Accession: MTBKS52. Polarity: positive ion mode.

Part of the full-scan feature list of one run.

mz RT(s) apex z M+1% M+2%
593.576 1065 8.8e1 - - -
469.928 1065 8.4e1 - - -
605.897 1065 7.6e1 - - -
549.520 1065 6.2e1 - - -
585.504 1066 6.2e1 - - -
591.562 1066 9.1e1 - - -
115.090 1066 8.6e1 - - -
686.644 1066 7.2e1 - - -
671.648 1069 3.7e1 - - -
152.956 1069 8.6e1 - - -
103.509 1069 8.5e1 - - -
421.817 1070 6.6e1 - - -
158.008 1070 6.3e1 - - -
224.983 1070 3.8e1 - - -
173.984 1070 3.6e1 - - -
183.981 1071 7.2e1 - - -
169.983 1071 6.3e1 - - -
109.025 1071 4.5e1 - - -
117.932 1072 1.6e1 - - -
178.988 1072 1.4e1 - - -
148.477 1073 2.6e1 - - -
110.523 1073 9.0e1 - - -
195.997 1073 2.7e1 - - -
138.995 1073 2.3e1 - - -
111.977 1074 5.8e1 - - -
109.021 1074 4.6e1 - - -
394.829 1074 2.0e1 - - -
296.869 1074 6.5e1 - - -
201.004 1074 4.7e1 - - -
115.970 1074 2.9e1 - - -
144.989 1075 5.8e1 - - -
180.995 1075 5.1e1 - - -
527.750 1075 2.2e1 - - -
274.900 1075 2.0e1 - - -
114.973 1075 5.0e1 - - -
455.773 1076 7.2e1 - - -
451.797 1076 5.2e1 - - -
566.671 1076 1.5e1 - - -
335.858 1077 2.7e1 - - -
526.756 1077 1.8e1 - - -
